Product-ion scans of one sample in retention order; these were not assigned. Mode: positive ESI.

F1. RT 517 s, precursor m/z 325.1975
325.194[999] 323.318[45] 323.255[52] 323.169[50] 309.215[46] 305.165[66]
257.264[63] 252.212[51] 228.167[57] 155.112[81]

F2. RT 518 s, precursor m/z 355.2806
353.339[651] 353.268[404] 353.238[505] 255.005[472] 215.119[719] 167.142[539]
151.112[460] 149.139[438] 123.088[741] 112.123[999]

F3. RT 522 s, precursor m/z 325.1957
325.193[999] 323.300[55] 323.251[104] 279.233[67] 271.257[53] 270.196[68]
269.112[62] 197.127[75] 177.165[85] 125.100[67]

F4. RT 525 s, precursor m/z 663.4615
663.455[999] 607.380[175] 607.355[129] 552.341[119] 551.330[570] 496.261[139]
495.266[372] 439.205[370] 383.123[148] 327.078[198]

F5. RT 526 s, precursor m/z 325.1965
323.204[783] 309.221[607] 307.183[729] 283.139[797] 256.226[999] 213.036[810]
211.019[702] 162.092[891] 156.132[918] 109.100[851]

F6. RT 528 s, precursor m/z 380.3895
380.386[999] 337.343[54] 337.102[67] 336.199[108] 332.713[72] 320.066[154]
266.231[139] 265.246[90] 264.224[90] 241.231[113]

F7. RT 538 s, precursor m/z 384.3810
384.377[999] 382.012[77] 368.111[66] 366.356[66] 336.304[56] 222.029[83]
177.167[68] 148.059[68] 122.097[70] 109.101[69]

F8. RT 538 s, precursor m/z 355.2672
353.337[836] 353.237[999] 337.247[662] 298.150[569] 285.287[569] 222.053[569]
205.185[581] 133.100[558] 130.057[523] 121.103[651]

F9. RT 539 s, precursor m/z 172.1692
99.064[999]

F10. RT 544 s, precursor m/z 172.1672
172.169[999] 116.110[145]

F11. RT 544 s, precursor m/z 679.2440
677.512[167] 676.526[228] 376.272[120] 366.136[222] 365.141[999] 338.094[99]
337.100[453] 337.005[87] 195.099[110] 163.076[95]

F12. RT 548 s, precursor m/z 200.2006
200.200[999] 183.097[142] 88.085[210]

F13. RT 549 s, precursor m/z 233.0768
233.075[999] 174.717[41]

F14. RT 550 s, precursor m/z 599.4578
597.451[250] 485.388[152] 412.365[381] 411.355[999] 319.226[146] 318.184[209]
317.166[666] 247.011[172] 223.141[176] 107.089[170]

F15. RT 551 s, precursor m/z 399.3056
399.303[999] 383.374[148] 300.164[139] 299.156[168] 283.289[152] 247.157[139]
242.186[171] 215.166[155] 111.115[244] 97.096[155]

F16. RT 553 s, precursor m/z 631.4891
631.480[999] 629.480[96] 629.450[79] 629.330[65] 615.501[105] 339.292[122]
264.272[73] 246.196[69] 244.196[69] 115.080[75]

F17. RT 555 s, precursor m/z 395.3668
395.361[999] 393.336[310] 262.264[166] 256.213[202] 239.183[163] 217.183[183]
212.150[177] 198.178[169] 175.096[227] 133.106[351]

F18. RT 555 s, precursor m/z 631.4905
631.483[999] 629.466[294] 615.439[147] 614.403[175] 353.266[131] 339.257[191]
287.196[159] 230.123[173] 175.158[138] 147.120[133]

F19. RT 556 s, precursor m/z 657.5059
657.501[999] 655.485[51] 617.509[40] 380.280[28] 375.247[33] 339.292[26]
319.220[26] 233.161[24] 175.099[26] 98.990[24]

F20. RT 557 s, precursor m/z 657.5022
657.507[999] 655.500[131] 655.458[62] 654.511[44] 394.287[44] 379.338[43]
376.268[47] 339.284[47] 319.211[38] 84.082[54]

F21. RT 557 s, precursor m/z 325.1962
279.230[549] 269.135[746] 269.089[563] 256.275[492] 211.077[830] 165.099[999]
124.091[788]

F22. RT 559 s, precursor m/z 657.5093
657.503[999] 655.491[307] 621.477[76] 611.957[82] 541.499[84] 379.293[101]
375.267[79] 333.260[79] 319.218[72] 155.103[81]

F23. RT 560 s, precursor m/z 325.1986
289.287[767] 285.278[883] 269.115[738] 267.197[608] 243.882[623] 214.038[695]
203.171[782] 189.133[999] 158.958[709] 137.088[753]

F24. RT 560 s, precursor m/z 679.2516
677.577[90] 677.512[212] 676.520[94] 366.140[387] 365.133[999] 339.173[87]
338.099[198] 337.106[429] 337.081[519] 337.048[130]

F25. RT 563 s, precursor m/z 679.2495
677.546[158] 676.528[283] 676.458[91] 434.283[120] 366.128[132] 365.136[999]
359.134[73] 337.098[335] 337.061[102] 167.076[74]

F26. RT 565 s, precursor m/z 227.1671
209.237[111] 209.138[999] 182.114[412] 173.135[412] 123.058[396] 87.909[151]

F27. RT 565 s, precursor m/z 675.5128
675.517[999] 673.498[82] 559.396[117] 545.379[102] 391.251[80] 383.182[85]
365.142[643] 337.095[342] 195.106[72] 165.140[81]

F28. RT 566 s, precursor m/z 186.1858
186.183[999] 116.106[105]

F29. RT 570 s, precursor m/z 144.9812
144.983[999] 121.968[465]

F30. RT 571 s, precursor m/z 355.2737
353.280[999] 353.244[500] 338.259[583] 298.136[763] 277.224[430] 156.083[680]
155.111[985] 124.157[250]

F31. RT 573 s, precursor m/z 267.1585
250.139[479] 249.156[286] 236.137[612] 233.183[530] 231.136[999] 209.118[510]
149.036[357]

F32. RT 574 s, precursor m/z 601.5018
599.496[999] 365.137[861] 337.105[551] 320.250[427] 319.221[468] 319.189[510]
302.212[468] 261.107[434] 259.091[482] 243.200[379]

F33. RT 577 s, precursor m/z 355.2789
355.277[999] 353.164[45] 352.331[39] 266.257[126] 222.061[161]

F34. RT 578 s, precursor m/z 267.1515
265.220[999] 248.790[558]

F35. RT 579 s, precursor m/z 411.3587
411.357[999] 371.320[108] 284.290[101] 281.223[75] 191.183[84] 180.184[84]
175.102[90] 161.100[136] 148.051[75] 130.046[95]

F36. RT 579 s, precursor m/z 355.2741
355.271[999] 353.284[234] 353.193[168] 335.199[226] 318.210[148]

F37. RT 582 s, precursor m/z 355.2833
353.362[466] 353.179[866] 352.204[683] 261.213[766] 130.054[999]

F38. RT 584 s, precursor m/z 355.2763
355.282[999] 353.202[74] 338.227[61] 319.119[42] 297.159[24] 230.135[87]
222.047[76] 148.040[83]

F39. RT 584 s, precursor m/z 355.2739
355.277[999] 353.254[114] 339.290[88] 269.110[96] 217.188[101] 177.132[80]
162.998[70] 130.028[104] 107.054[179] 100.104[156]

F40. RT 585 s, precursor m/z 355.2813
353.375[184] 353.152[999] 287.020[200] 263.218[738] 223.121[538]

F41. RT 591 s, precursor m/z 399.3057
399.309[999] 361.159[60] 339.107[62] 337.099[142] 331.027[80] 289.067[90]
233.063[100] 147.117[65]

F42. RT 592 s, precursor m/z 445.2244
443.348[999] 443.307[421] 443.267[254] 389.170[416] 335.263[238] 333.091[308]
315.078[249] 302.195[292] 233.080[427] 179.063[589]

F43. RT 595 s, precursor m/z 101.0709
101.246[40] 101.074[999] 100.077[127] 100.059[110]

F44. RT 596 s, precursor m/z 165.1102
165.112[999] 148.090[59] 148.063[106] 125.056[78]

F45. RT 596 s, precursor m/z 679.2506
540.889[66] 366.125[133] 365.134[999] 338.106[101] 337.104[321] 337.053[81]

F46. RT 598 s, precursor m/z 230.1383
220.034[743] 213.138[743] 210.927[704] 189.986[640] 143.979[679] 131.976[602]
105.002[999] 102.985[820] 99.990[666] 81.066[832]

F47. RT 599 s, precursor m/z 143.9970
141.995[365] 135.994[327] 132.967[999] 131.962[418] 122.008[610] 121.966[836]
120.967[283] 115.963[370] 105.032[312] 104.009[413]

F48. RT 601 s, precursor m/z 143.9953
137.012[219] 133.962[308] 132.962[523] 122.021[362] 121.961[999] 117.977[240]
115.966[245] 114.973[337] 102.976[303] 91.950[405]

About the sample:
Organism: Homo sapiens
Instrument: maXis
Sample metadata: extract: 80% methanol; clinical group: deceased; method: reverse phase C18, positive ESI, maXis II; material: skin swab; treatment: decomposition of donor body outdoors
Title: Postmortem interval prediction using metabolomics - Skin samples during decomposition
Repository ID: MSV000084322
